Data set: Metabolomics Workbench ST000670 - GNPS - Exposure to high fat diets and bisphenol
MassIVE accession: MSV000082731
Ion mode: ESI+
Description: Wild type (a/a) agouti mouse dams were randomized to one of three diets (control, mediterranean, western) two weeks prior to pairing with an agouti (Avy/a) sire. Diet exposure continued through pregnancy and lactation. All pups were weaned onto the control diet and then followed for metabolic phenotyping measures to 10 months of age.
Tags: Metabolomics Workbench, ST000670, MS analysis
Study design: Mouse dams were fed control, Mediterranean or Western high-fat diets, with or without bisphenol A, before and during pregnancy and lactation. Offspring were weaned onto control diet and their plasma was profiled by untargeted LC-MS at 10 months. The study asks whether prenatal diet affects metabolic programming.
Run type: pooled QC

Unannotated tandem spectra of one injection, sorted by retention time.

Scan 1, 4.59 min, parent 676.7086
Product m/z:
338.3420; 339.3459; 321.3151; 322.3189; 303.3045; 304.3080
intensity:
100; 97; 11; 11; 5; 5

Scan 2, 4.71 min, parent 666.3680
Product m/z:
621.3112; 666.3683; 509.1855; 565.2480; 453.1229; 433.1537; 279.1143; 335.1773
intensity:
100; 86; 13; 8; 4; 2; 2; 2

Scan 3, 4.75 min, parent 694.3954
Product m/z:
694.3987; 659.2650; 579.5328; 74.0977; 621.3101; 643.2954; 509.1783
intensity:
100; 54; 16; 11; 9; 2; 2

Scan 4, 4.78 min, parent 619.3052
Product m/z:
594.4462; 509.1825; 565.2498; 184.0727; 576.4399; 397.3814; 453.1187; 223.0525
intensity:
100; 21; 18; 16; 11; 8; 6; 2

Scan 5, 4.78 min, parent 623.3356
Product m/z:
511.1902; 567.2525; 510.1876; 566.2513; 455.1270; 336.1803; 454.1257; 223.0519; 280.1177; 337.1829
intensity:
100; 86; 51; 21; 21; 15; 12; 12; 11; 10

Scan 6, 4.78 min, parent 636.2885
Product m/z:
623.3142; 511.1895; 567.2519; 510.1848; 455.1249; 454.1281; 223.0510; 566.2463; 280.1181; 224.0548
intensity:
100; 33; 18; 16; 11; 6; 6; 4; 4; 4

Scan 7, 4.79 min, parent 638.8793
Product m/z:
622.3107; 621.3065; 509.1836; 565.2465; 566.2502; 510.1877; 453.1221; 335.1773; 279.1148; 223.0518
intensity:
100; 67; 55; 38; 34; 28; 18; 14; 13; 11

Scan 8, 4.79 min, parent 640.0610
Product m/z:
623.3149; 622.3134; 567.2544; 511.1912; 510.1888; 566.2508; 509.1841; 454.1262; 455.1279; 223.0514
intensity:
100; 22; 20; 19; 18; 8; 5; 5; 4; 3

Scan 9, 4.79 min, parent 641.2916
Product m/z:
624.3187; 623.3152; 511.1898; 568.2551; 512.1933; 567.2498; 510.1867; 455.1263; 454.1227; 223.0502
intensity:
100; 18; 17; 11; 10; 8; 7; 5; 4; 3

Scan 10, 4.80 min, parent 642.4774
Product m/z:
625.3200; 624.3175; 512.1924; 568.2514; 511.1892; 569.2570; 513.1974; 456.1300; 455.1269; 510.1851
intensity:
100; 64; 25; 16; 14; 12; 11; 7; 6; 4

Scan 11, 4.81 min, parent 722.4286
Product m/z:
722.4276; 621.3091; 644.2940; 102.1284; 509.1844; 565.2471
intensity:
100; 54; 22; 21; 4; 3

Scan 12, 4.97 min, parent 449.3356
Product m/z:
59.0618; 449.3365; 391.2850; 436.3410; 149.0232; 413.2631; 419.3098; 167.0354; 279.1601; 275.1630
intensity:
100; 57; 44; 43; 28; 17; 6; 5; 4; 2

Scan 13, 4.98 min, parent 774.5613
Product m/z:
774.5631; 616.1753; 184.0727; 557.1613; 676.2333; 616.4274; 756.5492
intensity:
100; 28; 16; 5; 2; 1; 1

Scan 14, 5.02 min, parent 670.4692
Product m/z:
670.4662; 625.4113; 642.4359; 505.3526; 385.2931; 643.2899; 105.0696; 668.3254; 653.4332; 653.4825
intensity:
100; 71; 21; 8; 7; 4; 3; 2; 2; 2

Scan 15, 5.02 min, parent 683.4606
Product m/z:
683.4631; 670.4677; 643.2896; 623.3135; 625.4070; 59.0619; 625.4446; 666.3379; 610.2714; 622.3202
intensity:
100; 39; 13; 11; 9; 7; 2; 2; 2; 2

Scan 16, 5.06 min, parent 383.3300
Product m/z:
383.3300; 354.3722; 284.2943
intensity:
100; 86; 12

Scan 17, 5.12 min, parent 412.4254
Product m/z:
59.0634; 395.2537; 395.3816; 59.0506; 394.4070; 87.0485; 395.2742; 203.1297; 87.0441
intensity:
100; 51; 30; 25; 18; 15; 12; 9; 3

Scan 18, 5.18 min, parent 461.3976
Product m/z:
458.4191; 461.3996; 325.3094; 429.3710; 174.1500; 177.0907; 156.1377
intensity:
100; 29; 15; 12; 6; 4; 3

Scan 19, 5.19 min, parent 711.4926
Product m/z:
711.4990; 653.4398; 670.4761; 519.3600; 385.2965; 651.1446; 653.4807; 501.3556; 59.0614; 461.4015
intensity:
100; 45; 30; 16; 15; 12; 10; 9; 8; 5

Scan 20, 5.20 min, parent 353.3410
Product m/z:
353.3393; 69.0820; 69.0715; 252.1290; 84.0816; 86.1028; 86.0973
intensity:
100; 96; 70; 34; 27; 20; 7

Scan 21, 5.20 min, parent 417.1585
Product m/z:
417.1570; 353.3616; 147.1161; 223.0498; 361.0930; 229.0008; 353.2360; 57.0709; 353.1959; 353.3099
intensity:
100; 67; 11; 7; 7; 7; 7; 6; 6; 5

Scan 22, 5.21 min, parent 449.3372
Product m/z:
59.0620; 449.3364; 417.1599; 353.3617; 229.0023; 353.1826; 223.0509; 417.3662; 361.0949
intensity:
100; 59; 41; 9; 6; 5; 4; 3; 2

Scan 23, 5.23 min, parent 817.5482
Product m/z:
697.5216; 817.5568; 638.4492; 219.1737; 514.4598; 688.3927; 632.3337; 744.4589; 564.3410; 576.2683
intensity:
100; 87; 40; 31; 30; 24; 14; 11; 9; 8

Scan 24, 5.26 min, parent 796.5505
Product m/z:
796.5469; 184.0721; 701.5574; 719.5695; 737.4826; 219.1743; 702.4586; 751.4092; 613.4813; 702.4319
intensity:
100; 14; 13; 3; 1; 1; 1; 1; 1; 1

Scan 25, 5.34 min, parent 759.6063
Product m/z:
707.5659; 701.5603; 184.0727; 648.4943; 524.4980; 185.0755; 618.5203; 494.4875; 707.4001; 219.1756
intensity:
100; 94; 66; 34; 15; 5; 4; 3; 3; 3

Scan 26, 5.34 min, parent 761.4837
Product m/z:
701.5584; 759.5728; 761.4847; 184.0720; 219.1734; 707.5682; 688.3874; 632.3259; 703.5656; 648.4983
intensity:
100; 90; 74; 65; 59; 40; 23; 19; 18; 12

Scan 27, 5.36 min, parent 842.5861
Product m/z:
842.5883; 838.4762; 184.0729; 824.5829; 783.4573; 826.5953; 808.5767; 784.5856; 838.6233; 662.4366
intensity:
100; 33; 11; 4; 2; 1; 1; 1; 1; 1

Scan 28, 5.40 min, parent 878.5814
Product m/z:
601.5156; 878.5722; 758.5676; 861.5447; 184.0728
intensity:
100; 22; 20; 17; 3

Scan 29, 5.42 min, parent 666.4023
Product m/z:
621.3435; 643.3256; 366.3692; 649.3393; 349.3450; 415.1801
intensity:
100; 89; 4; 3; 2; 2

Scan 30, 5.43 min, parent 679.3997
Product m/z:
653.4390; 679.3971; 670.4651; 340.3557; 59.0620; 621.3422; 119.0851; 385.2924; 519.3613; 533.3463
intensity:
100; 63; 29; 9; 6; 6; 5; 5; 4; 2

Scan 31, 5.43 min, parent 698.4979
Product m/z:
698.4966; 653.4380; 119.0851; 679.3950; 519.3654; 385.2918; 656.1678; 670.4631; 340.3562; 621.3446
intensity:
100; 36; 16; 9; 3; 2; 2; 2; 2; 1

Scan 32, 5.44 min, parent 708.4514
Product m/z:
701.5554; 184.0726; 88.1123; 621.3444
intensity:
100; 42; 14; 9

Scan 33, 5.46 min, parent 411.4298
Product m/z:
411.4280; 362.3405; 366.3693; 394.2939; 296.9841; 393.4054; 349.3463; 59.0623; 328.1794; 295.0185
intensity:
100; 69; 11; 10; 7; 6; 6; 5; 4; 4

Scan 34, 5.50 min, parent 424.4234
Product m/z:
59.0616; 424.4288; 239.1507; 149.0248; 101.0609; 250.2502; 357.0124; 216.9781; 133.0848; 239.1348
intensity:
100; 40; 23; 7; 7; 6; 5; 5; 4; 3

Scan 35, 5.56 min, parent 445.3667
Product m/z:
413.2661; 445.3651; 391.2838; 436.3408; 428.3713; 149.0239; 203.1295; 204.1315; 427.3525; 279.1531
intensity:
100; 86; 80; 76; 52; 50; 23; 17; 17; 12

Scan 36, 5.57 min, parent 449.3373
Product m/z:
59.0626; 445.3671; 413.2671; 436.3380; 428.3622; 391.2857; 428.3839; 203.1287; 316.2552; 164.0856
intensity:
100; 40; 15; 15; 12; 11; 8; 5; 4; 4

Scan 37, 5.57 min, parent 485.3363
Product m/z:
449.3512; 59.0615; 445.3789; 449.3011; 428.3694; 413.2639; 436.3311; 391.2839; 428.3592; 431.3820
intensity:
100; 19; 19; 12; 10; 10; 9; 8; 5; 4

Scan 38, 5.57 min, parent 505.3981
Product m/z:
59.0628; 492.4035; 505.4024; 429.3681; 447.3457; 492.4394; 449.3411; 307.1028; 363.1683; 475.2920
intensity:
100; 79; 69; 66; 46; 38; 31; 22; 20; 18

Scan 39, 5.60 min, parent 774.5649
Product m/z:
774.5583; 752.5147; 730.5377; 184.0721; 569.4510; 693.4413; 547.4678
intensity:
100; 95; 25; 20; 15; 13; 3

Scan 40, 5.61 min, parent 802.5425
Product m/z:
802.5499; 219.1743; 780.5507; 220.1775; 785.5270; 184.0730; 743.4572; 619.4692; 776.5138; 729.4594
intensity:
100; 46; 23; 19; 10; 5; 2; 2; 1; 1

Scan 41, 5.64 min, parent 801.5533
Product m/z:
219.1740; 801.5458; 784.5219; 728.4603; 220.1418; 203.1427; 798.9777; 220.2571; 219.9225; 220.0216
intensity:
100; 78; 40; 8; 7; 5; 3; 3; 3; 3

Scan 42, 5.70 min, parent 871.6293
Product m/z:
842.5753; 88.1129; 88.0765
intensity:
100; 11; 2

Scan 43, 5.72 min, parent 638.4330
Product m/z:
621.3076; 638.4305; 509.1829; 565.2446; 88.1124; 453.1196; 279.1151; 335.1742; 223.0511; 271.2061
intensity:
100; 49; 25; 17; 11; 6; 4; 4; 4; 3

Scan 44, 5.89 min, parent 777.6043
Product m/z:
725.5516; 666.4803; 184.0720; 542.4872; 726.5565; 756.5481; 703.5676; 757.5538
intensity:
100; 41; 33; 25; 5; 3; 2; 2

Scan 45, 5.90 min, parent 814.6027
Product m/z:
756.5493; 806.5645; 814.5995; 184.0720; 777.5880; 603.5291
intensity:
100; 35; 25; 24; 11; 3

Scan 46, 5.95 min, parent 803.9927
Product m/z:
184.0727; 783.5697; 745.4759; 621.4818; 782.5666; 784.5730; 703.5738; 599.5009; 146.9807; 185.0751
intensity:
100; 45; 41; 37; 33; 16; 8; 7; 4; 3

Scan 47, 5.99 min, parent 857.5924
Product m/z:
857.5875; 828.5499; 184.0726; 645.4833; 769.4758; 756.5519; 185.0760; 854.8295; 623.5030
intensity:
100; 28; 14; 7; 6; 2; 2; 1; 1

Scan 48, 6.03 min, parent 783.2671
Product m/z:
184.0731; 185.0759; 781.0585; 124.9995
intensity:
100; 22; 8; 3

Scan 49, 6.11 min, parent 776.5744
Product m/z:
766.5643; 776.5693; 184.0721; 756.5509; 625.5099; 583.4675; 635.4948; 707.4677
intensity:
100; 60; 28; 25; 4; 4; 3; 2

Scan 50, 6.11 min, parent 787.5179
Product m/z:
778.5314; 719.4567; 595.4686; 184.0715; 776.5714; 766.5526; 573.4759; 787.5096
intensity:
100; 18; 16; 7; 7; 3; 3; 2

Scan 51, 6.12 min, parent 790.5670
Product m/z:
732.5514; 790.5745; 369.3504; 184.0724; 404.3869; 778.5297; 787.5940; 719.4611; 595.4688; 756.5497
intensity:
100; 82; 51; 26; 21; 20; 15; 4; 3; 3

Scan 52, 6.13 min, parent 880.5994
Product m/z:
804.5493; 745.4741; 621.4818; 184.0726; 821.4987; 697.5059; 806.5656; 599.5009; 807.5636
intensity:
100; 14; 12; 11; 5; 4; 3; 3; 2

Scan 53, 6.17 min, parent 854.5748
Product m/z:
832.5815; 854.5642; 184.0727; 795.4904; 671.4968
intensity:
100; 72; 32; 6; 6

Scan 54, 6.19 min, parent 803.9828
Product m/z:
783.5678; 184.0724; 681.4705; 782.5680; 784.5735; 698.4955; 745.4745; 621.4828; 185.0756; 413.3264
intensity:
100; 83; 82; 61; 30; 29; 22; 19; 8; 4

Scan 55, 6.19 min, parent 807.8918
Product m/z:
184.0727; 185.0752; 804.9846; 124.9996; 184.9599; 86.0974; 184.8638; 497.3404; 184.8502; 186.0771
intensity:
100; 32; 18; 8; 6; 3; 3; 3; 2; 2

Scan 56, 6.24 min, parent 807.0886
Product m/z:
184.0729; 185.0757; 804.9830; 124.9993
intensity:
100; 9; 3; 3

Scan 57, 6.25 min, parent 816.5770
Product m/z:
807.5681; 184.0728; 758.5667; 782.5660; 783.5714; 806.5651; 185.0753; 784.5793; 675.5206
intensity:
100; 76; 60; 32; 30; 19; 7; 3; 2

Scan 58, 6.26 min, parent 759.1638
Product m/z:
184.0728; 185.0748; 757.1398; 124.9998; 184.9596; 86.0975; 184.8637; 756.1339; 496.3383; 184.8500
intensity:
100; 25; 12; 10; 7; 4; 4; 3; 3; 3

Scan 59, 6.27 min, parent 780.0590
Product m/z:
184.0729; 759.5707; 758.5666; 760.5731; 185.0752; 721.4758; 597.4828; 124.9994; 575.5010
intensity:
100; 82; 38; 24; 16; 10; 7; 4; 3

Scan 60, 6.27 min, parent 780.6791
Product m/z:
721.4725; 759.5699; 184.0723; 597.4822; 760.5717; 758.5670; 761.5737; 575.4994; 146.9810; 185.0760
intensity:
100; 91; 78; 78; 71; 59; 21; 21; 10; 8
